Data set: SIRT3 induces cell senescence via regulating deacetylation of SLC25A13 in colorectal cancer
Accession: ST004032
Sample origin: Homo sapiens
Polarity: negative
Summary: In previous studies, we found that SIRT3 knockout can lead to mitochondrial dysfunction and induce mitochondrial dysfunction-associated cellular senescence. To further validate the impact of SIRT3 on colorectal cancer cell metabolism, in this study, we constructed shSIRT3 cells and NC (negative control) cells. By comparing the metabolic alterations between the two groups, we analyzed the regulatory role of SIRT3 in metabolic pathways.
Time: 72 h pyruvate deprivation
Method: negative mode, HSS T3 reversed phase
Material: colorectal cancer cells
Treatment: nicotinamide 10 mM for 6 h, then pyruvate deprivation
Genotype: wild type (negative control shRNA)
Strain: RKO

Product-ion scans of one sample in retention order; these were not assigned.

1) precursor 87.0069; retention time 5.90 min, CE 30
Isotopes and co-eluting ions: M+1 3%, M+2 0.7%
Large at m/z 87.007.
Small at m/z 59.012 / 69.396.

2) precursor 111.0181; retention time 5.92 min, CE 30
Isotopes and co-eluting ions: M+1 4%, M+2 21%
Large at m/z 111.018.
Small at m/z 55.017 / 62.021 / 67.017 / 67.028 / 68.012 / 68.024 / 70.014 / 78.957.

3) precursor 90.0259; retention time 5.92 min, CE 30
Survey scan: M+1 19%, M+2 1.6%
Large at m/z 90.026.
Small at m/z 60.991 / 61.995 / 62.996 / 72.015.

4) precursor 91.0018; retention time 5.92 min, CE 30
Large at m/z 60.991 / 62.996 / 65.013 / 70.076 / 73.003.

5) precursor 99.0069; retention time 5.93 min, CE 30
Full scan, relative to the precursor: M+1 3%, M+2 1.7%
Large at m/z 55.017 / 71.012 / 72.991 / 80.961 / 99.007.

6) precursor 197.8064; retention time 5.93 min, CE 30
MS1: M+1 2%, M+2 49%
Large at m/z 160.840 / 162.837 / 197.806.
Small at m/z 103.918 / 141.911.

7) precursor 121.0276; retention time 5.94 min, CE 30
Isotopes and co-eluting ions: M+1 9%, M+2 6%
Large at m/z 121.028.
Small at m/z 61.986 / 66.033 / 94.028 / 108.020.

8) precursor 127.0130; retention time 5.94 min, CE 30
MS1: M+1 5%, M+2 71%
Large at m/z 82.028 / 127.013.
Small at m/z 83.011 / 84.044 / 113.137.

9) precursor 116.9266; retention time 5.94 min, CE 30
Large at m/z 73.028 / 116.927.
Small at m/z 59.012 / 72.007 / 74.023 / 99.007 / 99.924.

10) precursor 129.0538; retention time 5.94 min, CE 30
Large at m/z 61.987 / 85.028 / 86.059 / 88.039 / 101.022 / 112.038.
Small at m/z 58.028 / 59.012 / 73.028 / 129.053.

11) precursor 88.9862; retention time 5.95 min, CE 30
Large at m/z 60.991 / 88.986.
Small at m/z 71.012 / 87.007.

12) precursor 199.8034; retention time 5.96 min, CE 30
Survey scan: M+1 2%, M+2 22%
Large at m/z 162.837 / 164.834 / 199.803.
Small at m/z 88.986 / 103.918 / 110.968 / 124.889 / 143.908.

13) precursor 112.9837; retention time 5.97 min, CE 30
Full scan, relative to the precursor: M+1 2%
Large at m/z 68.994 / 69.033.
Small at m/z 85.028.

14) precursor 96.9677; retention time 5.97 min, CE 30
Large at m/z 78.957.
Small at m/z 96.968.

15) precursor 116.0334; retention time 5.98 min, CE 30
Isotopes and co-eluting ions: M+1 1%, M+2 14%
Large at m/z 73.028 / 99.924.
Small at m/z 59.012 / 74.023 / 88.039 / 98.023 / 99.007 / 116.033.

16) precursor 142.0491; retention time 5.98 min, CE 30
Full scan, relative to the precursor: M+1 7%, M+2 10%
Large at m/z 142.049.
Small at m/z 59.079 / 59.944 / 61.953 / 99.043.

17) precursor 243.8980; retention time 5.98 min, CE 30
Large at m/z 61.987 / 197.905 / 243.898.
Small at m/z 99.924 / 124.889.

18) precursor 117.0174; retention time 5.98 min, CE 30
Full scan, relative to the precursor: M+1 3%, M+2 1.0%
Large at m/z 73.028 / 99.924 / 117.017.
Small at m/z 59.012 / 71.048 / 72.007 / 74.023 / 74.031 / 99.007.

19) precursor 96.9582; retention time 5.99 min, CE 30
Large at m/z 78.957 / 96.958.

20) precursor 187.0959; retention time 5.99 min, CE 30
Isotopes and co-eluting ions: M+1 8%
Large at m/z 125.095 / 125.871 / 141.866 / 159.877 / 187.096.
Small at m/z 59.012 / 61.987 / 87.923 / 97.064 / 99.924 / 115.918 / 116.927 / 126.099 / 143.882 / 157.861.

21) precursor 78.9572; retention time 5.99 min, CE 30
Large at m/z 78.957.
Small at m/z 63.961 / 68.918.

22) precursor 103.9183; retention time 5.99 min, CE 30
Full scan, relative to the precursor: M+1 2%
Large at m/z 103.918.
Small at m/z 59.012 / 72.991 / 75.007 / 87.923.

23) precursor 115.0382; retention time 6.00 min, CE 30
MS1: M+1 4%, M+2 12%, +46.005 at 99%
Large at m/z 59.012 / 71.048 / 72.044 / 74.023 / 88.038 / 98.023 / 99.924 / 115.038.
Small at m/z 97.929.

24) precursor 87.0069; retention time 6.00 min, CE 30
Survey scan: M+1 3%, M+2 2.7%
Large at m/z 67.504 / 87.007.
Small at m/z 59.314.

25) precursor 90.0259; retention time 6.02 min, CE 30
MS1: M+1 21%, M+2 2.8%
Large at m/z 90.026.
Small at m/z 60.991 / 61.995 / 62.996 / 72.015 / 88.010.

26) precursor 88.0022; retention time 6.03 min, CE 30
Large at m/z 60.991.
Small at m/z 68.927 / 71.012.

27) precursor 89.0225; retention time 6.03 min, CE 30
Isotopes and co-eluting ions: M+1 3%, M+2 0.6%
Large at m/z 60.991 / 89.023.
Small at m/z 71.012 / 87.007.

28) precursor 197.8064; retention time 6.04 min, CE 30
Large at m/z 160.840 / 162.837 / 197.806.
Small at m/z 103.918 / 141.911.

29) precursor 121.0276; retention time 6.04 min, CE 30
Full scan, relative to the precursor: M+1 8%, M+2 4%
Large at m/z 121.028.
Small at m/z 66.033 / 93.033 / 94.028 / 108.020.

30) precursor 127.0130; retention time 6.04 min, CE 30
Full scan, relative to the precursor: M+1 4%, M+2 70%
Large at m/z 82.028 / 127.013.
Small at m/z 83.049 / 84.044.
